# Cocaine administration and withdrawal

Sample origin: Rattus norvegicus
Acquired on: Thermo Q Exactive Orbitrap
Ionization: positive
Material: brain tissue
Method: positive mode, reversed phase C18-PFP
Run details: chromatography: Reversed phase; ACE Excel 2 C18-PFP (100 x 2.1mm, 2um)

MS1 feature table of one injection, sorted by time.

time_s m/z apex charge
163 364.1 1.3e6 1
163 398.7 1.0e6 1
163 400.8 6.0e5 1
163 154.2 2.2e5 -
163 398.1 2.2e5 -
164 699.1 2.6e5 -
164 559.5 2.1e5 1
165 656.6 2.7e6 -
165 525.6 1.1e6 -
165 875.0 9.4e5 1
165 195.9 1.5e5 -
165 669.9 2.5e5 -
165 502.9 2.2e5 1
165 166.1 1.9e5 -
166 245.1 2.5e5 1
166 739.8 1.9e5 -
167 539.1 4.8e5 1
167 550.7 1.7e5 -
167 656.0 1.4e5 -
167 550.3 4.0e5 -
167 824.8 2.2e5 1
168 740.0 8.6e5 -
168 985.9 2.6e5 1
168 592.2 6.6e5 -
168 388.2 4.5e5 1
169 986.5 1.7e5 -
169 655.5 1.4e5 -
169 654.9 1.6e5 -
169 970.3 1.0e6 -
169 808.5 3.8e5 1
170 808.8 4.1e5 -
170 673.1 1.7e5 1
170 698.3 1.5e5 1
170 510.0 2.8e5 -
171 752.7 2.3e5 1
171 679.8 1.8e5 -
171 377.2 4.6e6 1
172 970.0 3.2e5 -
172 860.8 2.8e5 -
172 594.3 2.5e5 -
172 846.2 1.4e5 1
173 789.4 5.9e5 -
173 592.5 1.2e6 -
173 506.4 3.5e5 -
173 674.7 2.0e5 -
173 519.0 1.7e5 -
174 789.7 7.3e5 1
174 634.8 3.1e5 -
174 474.1 2.4e5 -
174 793.1 3.1e5 1
174 811.0 1.4e5 -
175 655.1 1.3e6 -
175 900.8 2.2e5 -
175 375.2 1.9e5 1
175 244.0 9.5e6 1
175 246.0 9.2e6 1
175 545.9 4.2e5 1
175 817.8 2.8e5 -
175 488.7 2.1e5 -
176 818.5 2.6e6 -
176 900.5 4.6e5 1
176 197.1 1.9e5 -
176 540.5 1.5e5 -
176 439.8 1.4e5 -
176 440.8 1.4e5 -
176 675.8 4.3e5 1
176 642.0 3.3e5 -
176 540.9 2.3e5 -
176 855.3 1.8e5 1
176 856.0 1.4e5 -
176 855.5 1.8e5 1
176 513.8 1.7e5 1
177 432.2 4.6e5 1
177 648.6 2.8e5 -
177 702.3 1.9e6 -
177 877.7 1.4e6 -
177 585.5 4.3e5 1
178 734.6 2.2e5 -
178 599.6 2.1e6 -
178 479.8 4.8e5 -
178 612.6 1.4e5 -
178 798.8 1.0e6 -
178 638.6 3.7e5 -
178 850.8 1.7e5 1
178 591.6 1.7e5 -
179 724.0 1.9e5 1
179 511.0 1.7e5 -
179 682.3 1.7e5 -
179 851.1 2.3e5 1
179 598.9 1.6e5 -
180 910.1 4.5e5 -
180 682.9 8.6e5 -
180 546.5 4.6e5 -
180 531.8 1.4e5 -
180 793.7 3.5e5 -
180 595.4 3.2e5 -
180 708.7 1.6e5 1
180 600.7 1.5e5 -
180 909.6 1.5e5 -
181 596.1 1.9e6 -
181 794.3 1.4e6 -
181 477.0 4.0e5 -
181 237.1 3.3e5 1
181 729.0 2.3e5 1
181 786.4 2.0e5 1
181 214.1 1.7e5 1
181 583.5 1.5e5 -
182 590.1 1.8e5 -
182 905.2 5.2e5 1
182 743.8 4.1e5 -
182 679.4 7.8e5 -
182 558.2 3.5e5 -
182 543.7 3.4e5 -
182 905.9 2.5e5 1
183 754.5 1.6e6 -
183 603.8 7.8e5 -
183 959.6 3.2e5 1
183 767.6 9.3e5 -
183 766.9 1.6e5 -
184 959.2 7.9e5 -
184 639.8 5.5e5 -
184 548.6 2.0e5 -
184 854.9 1.4e5 -
184 771.0 7.7e5 -
184 476.3 3.4e5 -
184 616.9 2.3e5 1
184 641.6 2.0e5 1
184 719.8 1.5e5 -
184 718.9 1.4e5 -
185 589.1 2.1e5 -
185 736.1 4.0e5 1
185 741.9 1.7e5 -
185 279.3 1.5e5 -
185 980.9 1.4e5 1
186 761.6 1.9e6 -
186 609.4 9.2e5 -
186 813.5 5.8e5 1
187 753.3 2.0e5 -
187 651.0 1.5e5 1
187 139.2 5.3e5 1
187 160.2 3.1e5 -
187 376.1 2.6e5 1
187 234.1 3.7e6 1
187 217.2 1.7e6 1
187 267.1 5.6e5 1
187 732.7 2.7e5 1
187 239.2 1.5e5 1
187 449.6 1.5e5 1
188 811.2 1.9e5 -
188 726.8 1.7e5 1
188 662.6 5.4e5 -
188 823.9 1.4e5 1
188 758.0 1.8e6 -
188 606.6 9.1e5 -
188 855.3 7.2e5 -
188 684.4 7.2e5 1
188 993.2 1.7e5 -
188 570.5 1.6e5 1
189 752.2 2.7e5 -
190 716.4 5.2e5 1
190 894.9 4.6e5 1
190 597.1 2.5e5 -
190 720.0 3.1e5 1
191 307.4 2.4e5 1
191 960.1 1.9e5 -
191 520.3 3.6e5 1
191 959.4 1.7e5 -
193 721.9 8.2e5 -
193 902.0 7.1e5 -
193 601.7 3.3e5 -
193 762.9 2.8e5 1
193 898.0 2.0e5 -
194 719.0 6.8e5 -
194 705.9 1.4e5 -
194 898.6 7.1e5 -
194 599.4 3.4e5 -
195 790.9 1.5e5 -
195 633.2 3.0e5 -
195 994.7 2.1e5 -
196 791.5 2.4e5 -
196 994.4 1.4e5 1
196 192.1 2.2e5 1
196 860.5 1.4e5 -
197 888.6 1.5e5 1
197 564.3 3.1e5 1
198 741.1 6.0e5 1
198 798.3 5.0e5 1
198 638.8 4.1e5 -
199 151.1 1.7e6 1
200 753.1 1.9e5 1
200 150.2 1.5e5 -
200 794.6 5.3e5 1
201 636.0 2.5e5 -
202 608.4 2.3e5 1
202 313.2 1.8e5 -
203 837.5 1.9e5 1
203 760.1 2.1e5 1
204 817.1 2.6e5 1
204 247.2 1.8e5 1
205 453.5 3.9e5 1
205 475.4 1.5e5 1
206 470.0 4.9e5 1
206 871.4 1.2e6 -
206 697.3 6.4e5 -
207 732.6 4.3e5 -
207 335.2 2.5e5 1
207 652.4 1.9e5 1
208 182.2 2.7e6 1
208 204.1 2.6e5 -
208 361.8 2.5e5 -
208 732.1 2.1e5 -
208 595.9 1.7e5 -
208 597.8 1.6e5 1
208 383.9 1.5e5 1
208 198.0 1.3e7 1
208 181.2 9.8e6 -
208 180.2 1.4e6 -
208 203.1 9.4e5 -
208 135.2 5.1e5 -
208 360.7 4.7e5 -
208 382.9 2.8e5 -
208 377.2 2.8e5 -
208 167.2 2.5e5 -
208 594.9 2.2e5 -
208 596.9 2.1e5 -
208 737.5 1.8e5 -
208 359.7 1.6e5 -
208 136.2 1.5e5 -
209 151.2 3.3e5 -
209 737.8 2.8e5 -
209 593.9 2.2e5 -
209 179.3 1.4e5 -
209 708.5 1.9e5 -
210 850.0 3.7e5 -
212 357.3 4.0e5 1
213 389.3 1.6e5 -
215 764.8 3.4e5 -
216 379.3 3.9e5 1
217 829.0 2.8e5 1
217 920.8 2.1e5 1
219 401.2 3.5e5 1
220 401.5 2.3e5 1
221 280.3 2.6e5 1
222 151.2 1.6e6 1
222 300.0 2.8e5 1
222 298.1 2.1e5 -
222 901.6 1.7e5 1
223 150.1 6.9e6 -
223 299.0 7.9e5 -
223 167.0 5.5e5 -
223 182.0 4.1e5 -
223 172.2 1.5e5 -
223 423.4 3.3e5 1
223 166.4 1.7e5 -
224 378.0 1.8e5 1
224 377.1 1.5e5 -
224 180.1 7.7e5 -
224 163.1 2.4e5 -
225 916.5 2.8e5 1
225 917.0 2.0e5 -
226 445.4 4.6e5 1
226 852.4 1.4e5 -
227 896.9 1.5e5 1
228 243.2 4.6e5 1
228 883.5 3.9e5 1
228 899.5 1.6e5 1
228 849.4 1.5e5 1
228 171.2 2.1e6 1
228 341.0 1.8e5 1
228 897.5 1.7e5 1
229 467.4 4.2e5 1
230 206.1 1.6e5 -
232 320.0 4.1e5 1
232 318.9 7.3e5 -
232 301.2 5.9e5 -
232 602.9 5.9e5 -
232 604.0 5.0e5 1
232 302.2 3.9e5 1
232 489.4 3.4e5 1
232 318.1 2.0e5 -
232 300.3 2.0e5 -
232 602.0 1.9e5 -
232 625.1 1.5e5 -
232 196.0 2.7e5 -
233 850.2 1.9e5 1
234 511.4 3.6e5 -
236 212.1 1.6e5 -
237 533.4 2.9e5 -
238 220.0 1.8e5 -
239 555.5 3.6e5 -
241 366.3 2.2e6 1
241 577.5 2.8e5 1
243 599.4 1.4e5 -
246 139.2 2.1e6 1
246 212.0 7.2e5 -
246 195.1 2.6e5 -
246 213.0 2.0e5 -
247 435.1 2.4e5 1
247 846.3 2.3e5 -
247 643.5 1.5e5 -
248 840.8 2.1e5 1
248 846.7 2.1e5 -
248 913.7 1.6e5 -
248 908.5 6.0e5 -
248 989.2 1.7e5 1
249 879.2 1.7e5 1
249 873.7 1.7e5 1
249 449.7 1.5e5 -
251 464.5 1.8e5 -
252 806.1 2.7e5 -
252 479.1 1.7e5 1
253 96.0 1.9e5 -
253 870.0 1.4e5 1
254 932.9 9.3e5 -
254 870.5 2.5e5 -
254 864.7 2.0e5 1
254 493.7 2.0e5 1
254 932.3 3.4e5 -
255 508.6 2.5e5 1
257 523.1 2.5e5 -
258 977.9 1.7e5 1
258 538.2 1.6e5 1
258 161.1 1.6e5 -
258 537.8 2.5e5 -
259 552.5 2.8e5 -
260 567.3 3.0e5 1
262 582.0 2.7e5 -
263 596.7 2.7e5 -
263 454.4 1.4e5 1
263 611.1 1.5e5 1
265 626.0 1.9e5 -
266 484.9 1.5e5 -
267 496.0 1.6e5 1
268 507.0 1.6e5 -
268 951.8 1.5e5 1
268 518.0 1.4e5 -
269 242.0 2.6e6 1
269 865.7 2.0e5 1
269 225.2 9.5e5 -
269 256.1 2.9e5 -
269 256.9 2.2e5 1
269 529.0 1.5e5 -
270 227.1 4.6e5 1
270 226.1 1.4e6 -
270 209.2 4.1e5 -
270 199.2 3.9e5 1
270 540.1 2.0e5 1
270 208.2 1.4e5 -
271 96.8 1.0e6 1
271 551.2 1.5e5 1
272 562.1 2.3e5 1
272 573.2 2.2e5 1
273 584.1 1.9e5 1
274 595.2 1.9e5 1
274 606.1 1.9e5 -
275 408.3 2.3e5 1
276 254.2 1.7e5 -
276 506.1 1.4e5 -
277 223.1 2.6e5 -
278 532.6 1.8e5 -
278 661.1 1.5e5 -
278 541.4 2.0e5 1
279 550.2 1.6e5 1
279 559.1 2.1e5 1
280 576.7 2.4e5 1
280 567.9 2.0e5 1
281 585.4 2.7e5 1
281 594.3 2.3e5 1
282 603.1 2.4e5 1
282 256.0 8.4e5 1
282 239.2 2.9e5 -
282 611.9 2.1e5 1
282 520.3 1.4e5 -
283 629.5 1.9e5 1
283 620.4 1.4e5 -
283 158.2 1.0e6 1
283 638.3 2.1e5 -
283 534.9 1.7e5 -
284 542.3 1.7e5 1
284 549.5 1.7e5 1
285 396.1 3.3e5 1
286 228.2 1.4e5 1
286 279.2 3.2e5 1
289 96.0 1.4e5 -
291 225.2 6.8e5 1
297 209.2 6.5e5 1
298 165.0 1.6e5 -
298 179.2 9.5e5 -
299 468.1 7.5e5 1
299 467.4 1.4e5 -
301 326.5 1.5e5 1
302 300.2 1.9e5 1
302 258.0 1.5e5 1
303 330.1 5.6e5 1
303 335.2 1.9e5 1
303 271.2 1.5e5 -
303 217.0 2.6e5 1
303 234.0 2.0e5 -
304 306.1 7.5e6 1
304 289.1 1.1e6 1
